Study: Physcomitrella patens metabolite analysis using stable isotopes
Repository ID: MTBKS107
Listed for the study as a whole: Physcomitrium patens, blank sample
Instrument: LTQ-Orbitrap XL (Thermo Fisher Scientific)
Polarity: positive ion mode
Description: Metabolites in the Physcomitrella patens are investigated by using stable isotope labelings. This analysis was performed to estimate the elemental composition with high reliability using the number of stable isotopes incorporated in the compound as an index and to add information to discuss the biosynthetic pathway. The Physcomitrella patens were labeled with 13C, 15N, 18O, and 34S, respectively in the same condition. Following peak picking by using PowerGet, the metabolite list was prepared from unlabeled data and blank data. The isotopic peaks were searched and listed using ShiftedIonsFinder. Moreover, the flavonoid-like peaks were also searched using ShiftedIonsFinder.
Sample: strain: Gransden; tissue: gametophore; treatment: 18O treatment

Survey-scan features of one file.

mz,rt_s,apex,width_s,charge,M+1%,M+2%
459.150,351,1.1e5,5,-,-,-
405.010,351,6.0e4,10,-,-,-
366.116,351,5.2e4,7,-,-,-
104.073,351,5.1e4,10,-,-,-
492.020,351,3.5e4,7,-,-,-
584.089,351,1.8e4,10,-,-,-
503.140,353,1.4e5,7,-,-,-
350.121,353,1.4e5,7,-,-,-
361.173,353,1.2e5,7,-,-,-
187.000,353,6.8e4,18,-,-,-
296.066,353,6.7e4,8,-,-,-
356.087,353,5.9e4,8,-,-,-
490.084,353,3.8e4,7,-,-,-
267.119,353,3.2e4,7,-,-,-
252.108,353,2.9e4,10,-,-,-
281.098,353,2.8e4,7,-,-,-
503.172,353,2.5e4,7,-,-,-
104.075,353,2.4e4,7,-,-,-
246.037,353,2.3e4,8,-,-,-
455.079,353,2.2e4,12,-,-,-
285.014,353,2.1e4,8,-,-,-
578.452,353,2.0e4,13,-,-,-
392.097,353,1.9e4,7,-,-,-
491.067,354,7.7e4,7,-,-,-
393.091,354,7.6e4,7,-,-,-
284.134,354,7.1e4,7,-,-,-
148.068,354,6.8e4,11,-,-,-
540.143,354,6.0e4,7,-,-,-
186.016,354,5.7e4,8,-,-,-
134.081,354,5.4e4,16,-,-,-
148.048,354,4.9e4,8,-,-,-
714.115,354,4.5e4,8,-,-,-
405.163,354,4.3e4,7,-,-,-
408.090,354,4.2e4,8,-,-,-
466.123,354,3.5e4,7,-,-,-
148.051,354,3.2e4,10,-,-,-
327.140,354,2.8e4,8,-,-,-
644.180,354,2.8e4,7,-,-,-
494.348,354,2.7e4,10,-,-,-
148.035,354,2.6e4,7,-,-,-
570.144,354,1.9e4,8,-,-,-
339.092,354,1.8e4,11,-,-,-
393.081,356,8.2e4,7,-,-,-
334.053,356,7.2e4,8,-,-,-
506.172,356,7.2e4,10,-,-,-
519.206,356,6.0e4,8,-,-,-
556.164,356,5.8e4,7,-,-,-
149.058,356,5.7e4,8,-,-,-
300.059,356,5.6e4,8,-,-,-
408.172,356,4.4e4,7,-,-,-
755.142,356,4.0e4,7,-,-,-
381.035,356,3.3e4,7,-,-,-
374.129,356,3.0e4,13,-,-,-
617.183,356,2.8e4,7,-,-,-
113.000,356,2.7e4,10,-,-,-
498.131,356,2.3e4,7,-,-,-
668.224,356,2.2e4,10,-,-,-
449.117,356,2.1e4,8,-,-,-
417.012,356,1.7e4,7,-,-,-
159.076,357,1.7e5,8,-,-,-
148.054,357,1.6e5,8,-,-,-
148.055,357,1.4e5,8,-,-,-
409.157,357,1.3e5,7,1,21,-
263.101,357,8.3e4,10,-,-,-
148.067,357,8.2e4,13,-,-,-
262.109,357,6.9e4,10,-,-,-
262.115,357,5.3e4,7,-,-,-
262.090,357,5.1e4,8,-,-,-
508.154,357,4.6e4,8,-,-,-
300.129,357,4.4e4,11,-,-,-
507.124,357,3.8e4,7,-,-,-
513.031,357,3.7e4,10,-,-,-
608.089,357,3.5e4,11,-,-,-
507.133,357,3.4e4,7,-,-,-
409.111,357,3.3e4,13,-,-,-
200.044,357,3.3e4,13,-,-,-
437.199,357,3.2e4,7,-,-,-
621.176,357,3.1e4,8,-,-,-
618.199,357,3.1e4,7,-,-,-
426.101,357,2.9e4,8,-,-,-
812.230,357,2.8e4,7,-,-,-
451.030,357,2.6e4,8,-,-,-
230.946,357,2.3e4,15,-,-,-
360.080,357,2.1e4,10,-,-,-
225.016,357,2.1e4,12,-,-,-
538.338,357,2.0e4,8,-,-,-
148.270,357,2.0e4,7,-,-,-
357.250,357,1.9e4,10,-,-,-
332.967,357,1.8e4,13,-,-,-
580.209,357,1.7e4,12,-,-,-
512.023,359,6.7e4,10,-,-,-
296.134,359,6.5e4,12,-,-,-
309.129,359,6.3e4,13,-,-,-
442.167,359,6.0e4,8,-,-,-
323.977,359,5.2e4,13,-,-,-
249.108,359,4.5e4,10,-,-,-
405.198,359,4.4e4,8,-,-,-
279.988,359,4.3e4,15,-,-,-
478.125,359,3.9e4,6,-,-,-
506.045,359,3.6e4,8,-,-,-
166.053,359,3.5e4,10,-,-,-
483.069,359,2.5e4,10,-,-,-
495.078,359,2.4e4,7,-,-,-
221.113,359,2.3e4,13,-,-,-
228.544,359,2.1e4,13,-,-,-
214.082,359,2.1e4,8,-,-,-
248.088,359,2.1e4,10,-,-,-
367.064,359,2.0e4,8,-,-,-
412.050,359,1.9e4,6,-,-,-
399.090,359,1.8e4,8,-,-,-
219.027,361,1.5e5,13,-,-,-
385.092,361,1.5e5,10,1,11,-
388.094,361,1.2e5,8,-,-,-
298.062,361,1.1e5,10,2,26,-
203.103,361,1.1e5,10,-,-,-
152.590,361,6.3e4,5,-,-,-
361.134,361,5.9e4,8,-,-,-
594.109,361,5.6e4,6,-,-,-
504.041,361,5.3e4,8,-,-,-
152.578,361,5.0e4,8,-,-,-
294.003,361,3.8e4,8,-,-,-
380.107,361,3.8e4,10,-,-,-
422.679,361,3.2e4,7,-,-,-
304.177,361,3.1e4,8,-,-,-
280.085,361,2.5e4,8,-,-,-
304.144,361,2.0e4,8,-,-,-
150.020,361,2.0e4,12,-,-,-
402.129,362,1.2e5,8,-,-,-
130.083,362,1.2e5,7,-,-,-
305.159,362,1.2e5,8,-,-,-
564.213,362,9.5e4,8,1,19,-
144.573,362,7.2e4,10,-,-,-
179.055,362,6.1e4,8,-,-,-
121.068,362,5.9e4,10,-,-,-
208.030,362,5.3e4,13,-,-,-
590.266,362,4.6e4,12,-,-,-
492.192,362,4.5e4,7,-,-,-
290.076,362,4.2e4,10,-,-,-
287.135,362,4.1e4,7,-,-,-
370.074,362,3.3e4,10,-,-,-
678.256,362,3.1e4,7,-,-,-
430.160,362,2.9e4,7,-,-,-
388.145,362,2.8e4,10,-,-,-
372.118,362,2.4e4,6,-,-,-
203.053,362,2.2e4,12,-,-,-
151.039,362,2.2e4,8,-,-,-
131.034,362,2.1e4,10,-,-,-
814.283,362,2.0e4,17,-,-,-
282.087,362,2.0e4,10,-,-,-
141.959,362,1.9e4,28,-,-,-
192.055,362,1.9e4,12,-,-,-
269.072,362,1.8e4,7,-,-,-
515.137,362,1.8e4,7,-,-,-
266.123,362,1.7e4,12,-,-,-
311.097,362,1.7e4,11,-,-,-
153.083,364,1.3e5,5,-,-,-
434.187,364,1.2e5,9,-,-,-
652.229,364,9.5e4,10,1,21,-
152.587,364,9.2e4,10,-,-,-
255.107,364,9.1e4,7,-,-,-
404.669,364,8.4e4,7,-,-,-
223.081,364,8.0e4,9,-,-,-
183.086,364,6.9e4,8,-,-,-
345.139,364,6.8e4,9,-,-,-
237.097,364,5.1e4,9,-,-,-
304.169,364,4.9e4,10,-,-,-
304.153,364,4.6e4,10,-,-,-
247.140,364,4.5e4,7,-,-,-
174.100,364,4.2e4,7,-,-,-
231.097,364,4.1e4,7,-,-,-
766.272,364,3.7e4,9,-,-,-
280.995,364,3.5e4,13,-,-,-
152.575,364,3.4e4,8,-,-,-
159.025,364,3.2e4,17,-,-,-
206.102,364,2.9e4,9,-,-,-
455.116,364,2.6e4,10,-,-,-
341.108,364,2.5e4,11,-,-,-
325.982,364,2.5e4,13,-,-,-
461.188,364,2.4e4,10,-,-,-
205.071,364,2.3e4,7,-,-,-
362.166,364,2.2e4,7,-,-,-
279.119,364,2.2e4,14,-,-,-
197.066,364,2.1e4,10,-,-,-
236.096,364,2.0e4,7,-,-,-
808.331,364,1.8e4,14,-,-,-
180.087,366,1.6e5,9,-,-,-
494.701,366,1.5e5,7,-,-,-
523.187,366,8.0e4,9,-,-,-
205.082,366,6.4e4,19,-,-,-
575.727,366,6.3e4,7,-,-,-
358.134,366,5.0e4,9,-,-,-
325.119,366,4.9e4,5,-,-,-
476.161,366,4.8e4,11,-,-,-
576.098,366,4.0e4,9,-,-,-
462.182,366,3.6e4,9,-,-,-
420.161,366,3.4e4,9,-,-,-
379.088,366,3.2e4,7,-,-,-
176.092,366,2.8e4,13,-,-,-
744.245,366,2.7e4,7,-,-,-
346.134,366,2.7e4,11,-,-,-
323.097,366,2.6e4,9,-,-,-
547.145,366,2.2e4,7,-,-,-
251.034,366,2.0e4,14,-,-,-
214.092,366,2.0e4,7,-,-,-
251.062,366,2.0e4,12,-,-,-
646.278,366,1.8e4,7,-,-,-
158.081,366,1.7e4,10,-,-,-
256.103,368,1.5e5,12,-,-,-
207.585,368,1.3e5,8,-,-,-
265.092,368,1.3e5,10,1,10,-
221.066,368,1.2e5,12,-,-,-
783.217,368,1.1e5,8,-,-,-
723.196,368,7.7e4,10,-,-,-
310.113,368,6.4e4,10,-,-,-
239.076,368,5.2e4,12,-,-,-
581.192,368,5.1e4,10,-,-,-
577.209,368,4.4e4,9,-,-,-
376.145,368,4.4e4,11,-,-,-
185.044,368,4.0e4,10,-,-,-
365.105,368,3.7e4,10,-,-,-
489.193,368,3.6e4,8,-,-,-
289.057,368,3.2e4,9,-,-,-
832.293,368,3.0e4,8,-,-,-
598.219,368,2.8e4,6,-,-,-
446.187,368,2.8e4,9,-,-,-
277.032,368,2.8e4,12,-,-,-
448.166,368,2.3e4,8,-,-,-
529.117,368,2.1e4,8,-,-,-
432.171,368,1.7e4,8,-,-,-
385.134,368,1.7e4,7,-,-,-
203.150,369,1.6e5,15,-,-,-
135.040,369,1.4e5,10,-,-,-
118.086,369,1.3e5,8,-,-,-
324.115,369,1.2e5,8,-,-,-
414.162,369,1.1e5,8,-,-,-
459.146,369,8.7e4,8,-,-,-
357.125,369,5.6e4,8,-,-,-
593.215,369,4.8e4,8,-,-,-
177.057,369,4.6e4,13,-,-,-
346.143,369,3.9e4,10,-,-,-
517.163,369,3.3e4,8,-,-,-
563.182,369,2.6e4,10,-,-,-
572.090,369,2.3e4,8,-,-,-
280.125,369,2.1e4,8,-,-,-
178.059,372,1.6e5,11,-,-,-
843.284,372,1.2e5,11,-,-,-
153.076,372,1.0e5,10,-,-,-
179.066,372,1.0e5,6,-,-,-
557.134,372,6.4e4,8,-,-,-
1037.349,372,5.8e4,11,-,-,-
535.173,372,5.3e4,8,-,-,-
415.131,372,4.4e4,8,-,-,-
244.093,372,3.3e4,11,-,-,-
192.087,372,2.8e4,10,-,-,-
136.507,372,2.7e4,8,-,-,-
505.162,372,1.8e4,19,-,-,-
129.066,374,1.5e5,11,-,-,-
214.051,374,1.2e5,9,-,-,-
119.107,374,7.1e4,19,-,-,-
429.100,374,4.9e4,7,-,-,-
177.051,374,3.0e4,11,-,-,-
209.139,376,1.1e5,9,-,-,-
295.156,376,3.4e4,7,-,-,-
178.017,376,3.3e4,11,-,-,-
197.107,376,1.9e4,9,-,-,-
603.154,378,1.7e5,9,-,-,-
1047.302,378,1.4e5,9,-,-,-
280.052,378,9.3e4,13,-,-,-
527.158,378,8.2e4,9,-,-,-
423.090,378,7.6e4,7,-,-,-
1097.373,378,7.1e4,9,1,83,-
639.209,378,4.5e4,9,-,-,-
1185.902,378,4.1e4,15,-,-,-
621.199,378,2.8e4,11,-,-,-
1368.489,381,1.4e5,7,-,-,-
991.335,381,1.4e5,9,1,43,-
1018.858,381,1.2e5,9,-,-,-
1171.399,381,7.9e4,9,-,-,-
489.170,381,7.5e4,11,-,-,-
1019.359,381,6.7e4,7,-,-,-
247.081,381,5.9e4,9,-,-,-
784.221,381,5.6e4,13,-,-,-
1188.914,381,4.9e4,9,-,-,-
1024.860,381,1.8e4,13,-,-,-
272.134,383,1.7e5,9,-,-,-
1351.462,383,1.6e5,9,1,50,-
160.097,383,1.5e5,9,-,-,-
325.120,383,1.4e5,22,-,-,-
325.105,383,1.2e5,17,-,-,-
325.103,383,1.2e5,11,-,-,-
174.076,383,1.0e5,11,-,-,-
476.197,383,9.1e4,8,-,-,-
1099.377,383,8.0e4,11,2,92,-
1189.913,383,7.8e4,6,1,34,-
325.132,383,7.2e4,11,-,-,-
1197.927,383,5.7e4,11,-,-,-
1123.408,383,4.6e4,6,-,-,-
663.220,383,4.5e4,13,-,-,-
945.839,383,4.2e4,15,-,-,-
936.830,383,3.8e4,11,-,-,-
505.192,383,2.6e4,13,-,-,-
505.154,383,2.5e4,19,-,-,-
436.342,383,2.1e4,26,-,-,-
325.142,383,2.0e4,13,-,-,-
396.035,383,2.0e4,11,-,-,-
1360.972,383,1.8e4,11,-,-,-
620.240,385,7.8e4,8,-,-,-
1005.337,385,7.3e4,20,-,-,-
962.357,385,4.9e4,8,-,-,-
1347.454,385,3.5e4,11,-,-,-
1195.918,385,3.3e4,11,2,80,-
1288.453,385,3.1e4,8,2,139,-
325.139,385,3.0e4,17,-,-,-
884.260,385,3.0e4,12,-,-,-
533.155,385,2.8e4,17,-,-,-
1165.913,385,2.6e4,12,-,-,-
578.480,385,1.9e4,19,-,-,-
1198.415,387,1.5e5,8,2,105,-
1035.870,387,9.3e4,15,2,93,-
1206.929,387,9.2e4,11,1,91,-
271.081,387,8.9e4,15,-,-,-
181.071,387,8.4e4,12,-,-,-
365.105,387,7.5e4,23,-,-,-
483.157,387,7.0e4,8,-,-,-
1369.976,387,7.0e4,11,-,-,-
1016.346,387,5.6e4,13,2,91,-
707.222,387,5.6e4,17,-,-,-
946.329,387,5.5e4,8,2,60,-
730.298,387,4.4e4,8,-,-,-
1378.489,387,4.1e4,11,-,-,-
260.085,387,3.9e4,17,-,-,-
1279.442,387,3.8e4,11,2,81,-
1187.906,387,3.6e4,11,2,192,-
386.166,387,3.2e4,15,-,-,-
1080.268,387,2.6e4,17,-,-,-
1289.952,387,2.0e4,8,-,-,-
172.170,387,1.8e4,67,-,-,-
723.196,389,1.2e5,15,1,38,-
161.092,389,1.1e5,11,-,-,-
342.139,389,9.6e4,20,1,23,-
1125.903,389,8.3e4,11,2,93,-
277.092,389,8.1e4,17,-,-,-
504.192,389,6.2e4,13,-,-,-
935.321,389,5.9e4,8,2,88,-
198.097,389,5.2e4,19,-,-,-
1065.312,389,5.1e4,15,-,-,-
1216.445,389,5.0e4,8,2,88,-
1285.950,389,4.7e4,8,2,113,-
1054.315,389,4.1e4,17,2,75,-
180.087,389,3.7e4,17,-,-,-
343.116,389,3.4e4,17,-,-,-
238.092,389,2.7e4,8,-,-,-
1025.854,389,2.6e4,17,-,-,-
253.071,389,2.2e4,17,-,-,-
311.127,391,1.7e5,10,-,-,-
1215.943,391,8.8e4,8,1,50,-
360.139,391,6.2e4,17,-,-,-
883.257,391,4.4e4,15,2,88,-
685.214,391,2.6e4,8,-,-,-
541.643,391,2.6e4,15,2,89,-
269.087,391,2.4e4,8,-,-,-
611.203,391,2.3e4,13,-,-,-
1202.428,391,2.2e4,8,-,-,-
370.083,393,1.0e5,19,-,-,-
696.224,393,1.0e5,8,-,-,-
197.063,393,8.7e4,8,-,-,-
541.141,393,8.5e4,15,1,27,-
360.161,393,7.2e4,17,-,-,-
1038.342,393,5.5e4,8,-,-,-
712.199,393,4.9e4,15,2,58,-
227.106,393,3.8e4,11,-,-,-
400.175,393,3.7e4,8,-,-,-
255.101,393,3.5e4,8,-,-,-
471.176,393,3.4e4,11,-,-,-
207.123,393,3.2e4,11,-,-,-
372.118,393,3.1e4,8,-,-,-
343.133,393,3.1e4,17,-,-,-
547.145,393,1.9e4,17,-,-,-
628.230,393,1.9e4,11,-,-,-
1239.440,395,1.6e5,8,1,53,-
234.020,395,1.3e5,13,-,-,-
733.237,395,1.2e5,8,-,-,-
576.136,395,1.1e5,8,-,-,-
1351.461,395,9.0e4,11,1,50,-
1368.489,395,8.3e4,11,1,41,-
750.263,395,7.2e4,8,-,-,-
429.076,395,5.8e4,8,-,-,-
467.612,395,5.8e4,6,-,-,-
196.073,395,5.5e4,11,-,-,-
196.053,395,4.8e4,13,-,-,-
825.274,395,4.3e4,11,-,-,-
269.153,395,4.0e4,11,-,-,-
299.127,395,4.0e4,11,-,-,-
918.252,395,4.0e4,8,-,-,-
1204.405,395,3.7e4,15,-,-,-
325.106,395,3.6e4,20,-,-,-
286.113,395,3.4e4,15,-,-,-
560.162,395,3.3e4,8,-,-,-
562.138,395,3.2e4,8,-,-,-
196.076,395,3.1e4,8,-,-,-
